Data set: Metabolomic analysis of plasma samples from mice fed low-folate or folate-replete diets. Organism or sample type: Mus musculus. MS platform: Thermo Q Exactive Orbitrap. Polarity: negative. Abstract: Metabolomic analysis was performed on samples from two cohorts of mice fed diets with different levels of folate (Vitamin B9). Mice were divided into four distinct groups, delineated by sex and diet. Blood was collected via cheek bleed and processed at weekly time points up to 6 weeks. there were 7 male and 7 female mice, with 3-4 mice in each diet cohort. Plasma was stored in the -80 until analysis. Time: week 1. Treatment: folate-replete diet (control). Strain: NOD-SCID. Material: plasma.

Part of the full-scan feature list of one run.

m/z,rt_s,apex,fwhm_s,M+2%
282.085,444,8.0e5,14,-
173.057,445,5.6e5,14,-
152.996,446,2.1e6,8,-
114.056,450,8.4e6,12,-
120.070,450,1.6e6,13,-
172.958,450,9.4e5,86,-
123.902,450,8.4e5,47,-
94.981,453,4.2e6,6,-
187.109,455,5.2e5,15,-
885.557,461,2.4e6,81,24
354.033,461,1.8e6,14,6
393.151,461,7.6e5,13,-
180.067,463,2.1e7,14,-
190.094,463,5.1e6,14,-
383.124,463,1.6e6,12,3
202.049,463,8.2e5,19,-
94.981,464,4.2e6,22,-
391.155,464,6.4e5,15,-
105.019,466,6.9e5,15,-
149.046,468,5.3e5,20,-
212.024,468,5.1e5,15,-
219.052,476,1.5e6,12,-
166.055,478,2.7e6,32,-
101.025,478,5.3e5,15,-
229.049,483,1.3e6,11,-
135.030,483,1.1e6,5,-
277.087,483,9.6e5,12,5
367.106,485,5.3e6,11,3
366.110,485,1.4e6,11,-
361.008,486,1.3e6,18,7
283.030,486,9.3e5,18,4
167.021,491,1.0e6,4,-
173.094,491,7.6e5,13,-
323.080,492,7.7e5,14,-
94.981,493,4.3e6,9,-
135.030,496,5.1e6,13,-
164.039,496,1.1e6,11,-
245.115,500,6.9e5,12,-
335.050,501,9.9e6,8,1
167.021,503,3.2e7,12,1
166.055,503,2.2e6,18,-
78.919,503,7.5e5,5,-
169.850,503,5.9e5,8,-
245.044,505,1.1e6,13,-
270.946,505,5.7e5,13,108
132.868,506,1.3e6,4,-
123.902,506,9.4e5,12,-
134.865,506,9.3e5,4,-
165.041,506,6.9e5,24,-
78.919,507,1.4e6,5,-
178.816,507,1.0e6,12,-
176.818,507,6.5e5,11,-
279.053,508,2.6e6,7,2
323.080,508,9.8e5,17,-
278.057,510,5.7e5,8,-
135.030,511,1.5e7,12,1
169.834,511,1.4e6,11,-
167.837,511,1.1e6,12,-
171.832,511,6.4e5,13,-
134.866,512,3.7e6,17,-
132.868,512,3.6e6,8,-
80.917,512,1.9e6,14,-
78.919,512,1.6e6,8,-
228.088,512,6.7e5,8,-
254.882,512,5.3e5,12,-
226.997,513,2.2e6,14,34
157.037,513,2.0e6,11,-
650.142,514,2.6e6,12,34
170.834,514,1.1e6,24,-
168.837,514,6.8e5,23,-
239.004,514,6.0e5,16,-
172.830,514,5.3e5,23,-
258.983,515,1.0e6,9,100
312.909,517,5.6e5,9,37
208.935,518,2.6e6,10,-
210.932,518,1.0e6,10,-
198.089,519,1.4e6,12,-
232.925,519,1.0e6,14,-
286.912,519,9.2e5,14,-
361.008,520,1.9e6,13,6
507.057,521,5.4e5,12,-
96.970,522,1.7e6,17,-
246.058,522,1.4e6,16,40
282.034,522,9.8e5,10,-
319.007,524,6.4e6,10,34
283.030,524,4.0e6,10,3
318.011,524,1.5e6,10,-
92.928,524,1.2e6,16,-
196.065,524,6.4e5,17,-
94.925,525,8.4e5,15,-
98.967,525,7.6e5,15,-
471.080,525,6.7e5,10,-
215.025,526,8.5e5,13,-
280.104,526,7.2e5,9,-
128.036,527,1.2e6,14,-
118.051,527,1.2e6,5,-
308.099,527,9.7e5,7,-
215.033,528,1.5e8,10,34
129.020,528,7.6e5,12,-
89.025,529,5.3e6,32,-
258.983,529,5.2e5,9,-
132.868,531,4.3e6,21,-
113.025,531,1.6e6,8,-
169.834,531,1.5e6,6,-
136.863,531,1.2e6,39,-
171.832,531,7.5e5,6,-
260.981,531,5.2e5,9,-
323.080,532,9.8e5,15,-
118.051,533,4.2e6,10,-
123.062,533,5.3e5,12,-
292.073,534,1.6e6,13,-
71.014,534,7.7e5,5,-
367.106,535,3.1e7,35,-
366.110,535,8.1e6,35,-
242.080,535,2.7e6,14,-
294.070,535,5.5e5,14,-
154.063,536,1.8e7,10,1
369.111,536,9.0e5,35,-
88.041,537,7.7e6,8,-
163.074,537,6.4e6,15,-
171.007,537,4.6e6,9,-
318.097,537,2.1e6,12,3
197.023,537,1.2e6,12,-
130.051,537,9.4e5,5,-
130.062,539,2.5e6,8,-
256.096,539,1.5e6,12,-
387.166,539,8.6e5,8,-
383.101,540,5.8e6,9,3
382.105,540,1.6e6,9,-
101.025,540,1.0e6,15,-
195.051,541,1.6e7,10,2
130.051,541,1.3e6,8,-
310.126,541,9.6e5,13,-
353.091,542,1.5e6,12,3
88.041,543,7.3e6,12,1
165.041,543,2.2e6,14,-
101.025,547,1.4e6,8,-
555.157,548,5.8e5,22,-
113.025,549,4.3e6,23,-
71.014,549,1.5e6,15,-
170.834,549,1.0e6,12,52
87.009,549,6.4e5,33,-
161.046,550,1.7e6,16,-
293.011,550,1.3e6,17,41
85.030,550,1.3e6,17,-
143.035,550,1.1e6,21,-
119.035,550,8.4e5,18,-
168.837,550,7.2e5,10,-
359.120,550,7.1e5,13,-
131.035,550,5.8e5,27,-
179.057,551,3.2e6,15,-
101.025,551,1.9e6,10,-
95.014,551,5.5e5,18,-
368.110,552,4.2e6,33,-
547.169,552,3.8e6,16,6
546.173,552,9.1e5,15,-
76.970,552,5.2e5,141,-
94.981,554,4.9e6,132,-
445.084,554,1.1e6,24,-
302.136,554,9.2e5,13,-
91.022,555,6.3e5,42,-
325.126,557,5.8e6,10,2
313.114,557,2.2e6,8,-
361.008,557,1.3e6,13,5
123.902,557,1.2e6,27,-
307.115,557,9.1e5,10,-
167.044,558,8.3e5,15,-
145.062,559,7.0e7,12,1
127.052,559,6.8e6,9,-
128.036,559,3.7e6,9,-
132.868,561,1.7e6,9,-
292.059,561,1.3e6,9,7
309.110,561,5.4e5,13,-
487.179,563,1.1e6,10,4
271.004,564,2.3e6,20,-
124.008,565,8.5e7,17,5
79.957,565,7.0e5,16,-
132.868,566,9.5e5,8,-
249.022,567,1.6e6,14,-
175.025,567,1.4e6,17,-
125.007,567,6.6e5,17,-
165.020,567,5.7e5,23,-
466.125,569,1.2e7,14,3
341.110,569,5.4e6,12,3
124.012,569,5.9e5,14,90
131.046,570,2.1e6,14,-
377.087,571,9.9e5,21,-
132.868,572,9.7e5,8,-
132.868,576,8.2e5,23,-
188.057,580,3.1e6,12,1
161.046,580,2.5e6,8,-
172.958,580,1.1e6,8,-
154.948,581,5.3e5,20,-
104.036,584,4.6e6,5,-
217.084,584,7.7e5,11,-
186.005,584,7.7e5,12,-
114.020,584,6.4e5,12,-
154.063,585,1.1e6,28,-
104.036,587,6.7e6,7,1
278.001,587,8.8e5,9,-
284.099,587,7.9e5,9,-
146.046,589,2.7e6,4,-
152.060,589,1.8e6,4,-
131.083,589,1.7e6,4,-
108.043,589,1.4e6,9,-
166.018,589,7.2e5,11,-
286.061,590,3.7e6,11,5
214.049,591,2.9e6,11,2
134.049,592,1.2e6,5,-
147.043,594,1.1e6,11,-
146.046,596,1.6e7,12,1
131.083,596,1.5e7,7,1
152.060,596,1.1e7,8,-
128.036,596,3.0e6,5,-
134.049,596,1.6e6,7,-
123.902,596,8.5e5,5,-
174.089,598,9.9e6,11,1
349.185,598,1.1e6,8,-
247.094,598,8.1e5,12,-
371.167,598,7.7e5,9,-
137.041,598,6.6e5,4,-
174.041,599,1.0e7,11,1
196.071,599,7.7e5,14,-
130.051,600,6.7e5,11,-
160.062,603,1.4e6,6,-
147.030,604,8.8e5,12,-
137.041,605,1.1e7,8,-
132.031,605,4.7e6,8,1
159.030,605,2.8e6,8,1
80.975,607,3.2e6,4,-
314.908,607,6.3e5,6,10
296.897,608,1.4e6,6,-
158.952,610,4.8e6,7,-
423.092,610,8.0e5,11,-
80.975,611,1.3e7,5,-
162.957,611,7.0e6,5,-
171.007,611,3.7e6,9,15
282.891,612,3.6e6,13,-
222.924,613,8.0e6,12,-
204.913,613,6.4e6,11,-
286.895,613,2.7e6,8,-
224.024,613,2.4e6,12,6
184.939,613,1.3e6,11,-
346.863,613,6.9e5,8,17
80.975,614,1.8e7,8,-
78.959,614,1.6e6,12,-
158.952,615,4.3e6,5,-
140.942,617,5.9e5,18,-
274.105,619,4.3e6,11,1
236.930,621,4.8e6,9,-
296.897,621,1.6e6,8,-
314.907,621,7.4e5,8,10
129.020,623,1.2e6,5,-
175.025,624,7.4e5,11,-
303.132,624,6.0e5,11,-
76.970,625,5.5e5,73,-
117.020,626,2.6e6,11,-
147.030,628,4.4e6,11,1
94.981,630,4.9e6,41,-
129.020,630,2.5e6,7,1
172.958,630,1.7e6,17,-
154.948,630,8.4e5,17,-
191.020,633,2.9e6,19,1
129.020,633,2.5e6,7,1
87.009,633,1.4e6,20,-
101.025,636,3.2e6,5,-
145.015,637,1.1e7,5,-
260.126,637,5.4e5,13,-
239.017,638,1.1e6,15,9
145.015,643,1.9e7,9,1
101.025,643,9.5e6,11,1
96.970,646,2.4e6,4,-
96.970,648,8.7e6,4,-
91.022,648,6.1e5,450,-
236.903,652,1.2e6,30,-
194.947,653,5.7e6,14,-
176.936,653,4.8e6,13,-
334.881,653,1.8e6,14,3
254.914,653,1.6e6,30,-
292.924,653,1.0e6,13,-
414.847,653,9.9e5,10,-
96.970,654,1.3e7,9,1
78.959,654,2.5e6,17,-
314.906,654,9.4e5,21,-
216.929,654,8.3e5,34,-
512.824,654,6.9e5,10,-
133.015,657,1.7e7,5,-
115.004,657,1.7e6,5,-
179.057,657,6.9e5,12,-
96.970,660,9.5e6,10,-
133.015,661,4.0e7,8,1
115.004,662,3.8e6,10,1
96.970,671,5.4e6,7,-
314.881,671,6.2e5,18,-
135.030,673,1.2e6,5,-
234.914,675,9.1e5,35,-
252.925,675,5.8e5,35,-
174.947,676,1.4e6,29,-
89.025,679,1.4e6,67,-
135.030,682,8.3e6,15,1
207.015,682,1.4e6,14,-
885.557,691,2.1e6,88,-
259.023,692,5.5e5,12,-
887.568,693,6.0e5,86,-
425.082,694,4.6e6,12,8
428.086,694,7.4e5,12,-
184.986,696,6.0e5,19,-
368.060,700,1.3e6,11,8
886.560,700,1.1e6,87,-
274.141,702,1.1e6,12,-
149.009,706,1.7e7,6,-
94.981,707,4.1e6,52,-
149.010,709,2.0e7,7,1
252.984,711,8.4e5,14,-
172.958,714,8.0e5,40,-
230.997,718,6.0e6,14,4
199.970,720,6.6e6,14,9
203.977,720,1.3e6,13,-
172.958,722,9.3e5,19,-
94.981,724,4.1e6,9,-
611.149,725,1.0e6,12,10
617.156,725,7.9e5,12,10
88.988,731,1.4e6,10,-
288.950,731,5.5e5,10,-
351.058,734,3.2e6,6,3
96.960,737,1.6e7,4,-
252.915,737,1.2e6,8,-
118.942,737,6.3e5,19,-
174.938,739,1.7e6,11,-
123.902,739,7.0e5,72,-
96.960,741,3.8e7,11,5
194.928,741,2.6e7,11,9
216.910,741,3.4e6,13,-
129.020,741,8.9e5,4,-
336.860,741,8.0e5,13,-
85.030,743,7.1e5,5,-
173.010,747,4.4e6,13,1
129.020,747,2.5e6,8,-
85.030,747,9.6e5,9,-
294.994,748,3.0e6,13,3
293.998,748,7.6e5,13,-
372.972,750,2.9e6,6,5
371.975,750,6.9e5,6,-
191.020,751,8.9e7,15,1
111.009,751,7.6e6,15,1
254.982,751,3.6e6,15,5
87.009,751,7.5e5,13,-
89.025,752,1.2e6,13,-
175.025,757,8.2e5,11,-
89.025,758,1.1e6,315,-
94.981,759,4.0e6,41,-
131.083,759,7.7e5,12,-
172.958,760,8.2e5,8,-
123.902,762,5.3e5,13,-
172.958,766,1.2e6,6,-
94.981,768,3.9e6,8,-
154.948,768,6.5e5,12,-
94.981,778,3.8e6,6,-
94.981,783,3.9e6,8,-
154.948,783,8.6e5,17,-
172.958,784,1.7e6,28,-
94.981,790,3.7e6,15,-
94.981,801,3.2e6,5,-
145.099,807,2.7e6,6,-
94.981,811,3.3e6,13,-
145.099,817,5.3e6,20,-
94.981,826,3.3e6,12,-
166.055,829,1.1e6,20,-
173.105,832,6.6e5,5,-
94.981,842,3.6e6,22,-
172.958,844,9.5e5,30,-
173.105,848,1.1e7,11,-
195.087,848,8.7e5,29,-
131.083,849,3.6e6,20,-
369.199,849,1.3e6,18,2
178.060,849,5.5e5,29,-
183.113,850,1.5e6,22,-
94.981,856,3.5e6,8,-
166.055,860,9.8e5,17,-
94.981,862,3.3e6,6,-
172.958,874,1.2e6,24,-
154.948,874,6.5e5,49,-
94.981,883,3.3e6,10,-
94.981,888,3.4e6,17,-
166.055,888,1.2e6,30,-
166.055,895,1.3e6,8,-
94.981,900,3.4e6,16,-
154.948,905,9.4e5,34,-
166.055,911,1.3e6,18,-
94.981,916,3.4e6,10,-
94.981,923,3.4e6,7,-
166.055,926,1.3e6,22,-
154.948,935,1.2e6,30,-
172.958,936,2.4e6,64,-
94.981,937,3.5e6,12,-
94.981,941,3.4e6,4,-
94.981,945,3.4e6,12,-
172.958,947,2.5e6,16,-
238.892,947,8.7e5,18,-
94.981,954,3.5e6,11,-
